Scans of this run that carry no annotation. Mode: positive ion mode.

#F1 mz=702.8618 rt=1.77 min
[90.9770, 111], [158.9638, 166], [226.9510, 1000], [294.9384, 50], [362.9255, 162], [430.9131, 48]

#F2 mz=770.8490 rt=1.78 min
[158.9638, 143], [226.9510, 1000], [294.9384, 82], [362.9256, 386], [430.9131, 275], [498.9004, 45], [566.8873, 24]

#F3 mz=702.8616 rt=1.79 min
[90.9770, 111], [158.9638, 166], [226.9510, 1000], [294.9390, 59], [362.9259, 182], [430.9133, 60]

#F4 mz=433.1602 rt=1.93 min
[59.9587, 29], [74.9541, 36], [104.9635, 32], [160.0754, 902], [181.9394, 32], [207.1239, 39], [208.0806, 37], [271.0799, 87], [271.1077, 260], [278.8639, 47], [322.1280, 1000], [337.0024, 53], [337.0381, 56], [433.1665, 500]

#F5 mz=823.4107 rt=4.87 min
[68.9564, 40], [76.9095, 48], [120.8665, 45], [125.0717, 60], [175.9995, 49], [336.8889, 173], [336.9587, 59], [421.3054, 57], [449.3042, 90], [467.3154, 1000], [485.3265, 65], [643.3444, 182], [661.3552, 438], [682.2317, 55], [745.7256, 75], [745.8383, 91], [823.3997, 102]

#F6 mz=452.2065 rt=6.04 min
[61.9018, 38], [77.8855, 37], [120.1439, 39], [150.8667, 43], [155.0362, 36], [191.1064, 108], [336.9754, 86], [337.0117, 124], [444.8725, 47], [452.2059, 1000]

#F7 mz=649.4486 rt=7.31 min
[131.1067, 71], [133.8517, 40], [177.0878, 990], [193.1195, 423], [207.0987, 599], [223.1297, 1000], [253.1404, 653], [262.0205, 39], [269.1700, 68], [299.1818, 62], [347.3198, 44], [369.2238, 71], [444.0366, 46], [551.3754, 46]

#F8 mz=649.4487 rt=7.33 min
[177.0880, 871], [193.1193, 371], [207.0986, 535], [223.1297, 1000], [253.1404, 536], [269.1711, 89], [271.1541, 44], [299.1824, 47], [384.7850, 42], [410.1540, 36], [413.2384, 39], [462.7734, 43], [469.6765, 37], [583.9808, 43]

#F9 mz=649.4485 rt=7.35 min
[131.1063, 61], [177.0880, 1000], [193.1191, 421], [207.0985, 604], [223.1297, 919], [253.1399, 699], [299.1822, 55], [339.2163, 42], [369.2216, 51], [618.3800, 35]

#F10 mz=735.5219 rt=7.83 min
[131.1069, 36], [177.0880, 622], [184.0741, 41], [193.1193, 626], [207.0986, 177], [209.1513, 24], [223.1297, 1000], [236.1493, 34], [239.1611, 56], [251.1255, 21], [253.1403, 229], [267.1565, 26], [269.1712, 153], [309.2031, 30], [339.2149, 38], [357.2244, 30], [369.2253, 27], [455.2982, 26], [474.3781, 50], [475.3815, 23]

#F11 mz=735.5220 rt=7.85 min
[131.1065, 40], [177.0880, 626], [184.0734, 47], [193.1194, 585], [207.0984, 204], [223.1298, 1000], [236.1491, 30], [239.1612, 69], [251.1239, 23], [253.1399, 232], [267.1558, 29], [269.1714, 134], [297.1665, 25], [339.2132, 42], [357.2249, 35], [369.2245, 27], [456.3678, 21], [474.3756, 68], [475.3816, 28]

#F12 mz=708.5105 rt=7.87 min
[54.0421, 36], [78.9574, 41], [266.0238, 40], [297.1324, 38], [331.3844, 48], [337.0181, 54], [377.3578, 50], [439.2020, 127], [495.2649, 989], [551.3276, 1000], [607.3900, 791], [663.4514, 516]

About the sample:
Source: Pereskia grandifolia
MS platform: Orbitrap Fusion
Study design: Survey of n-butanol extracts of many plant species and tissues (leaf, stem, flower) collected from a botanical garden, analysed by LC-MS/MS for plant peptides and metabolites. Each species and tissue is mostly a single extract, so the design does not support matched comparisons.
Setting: botanical garden, adult live plants
Material: stem
Title: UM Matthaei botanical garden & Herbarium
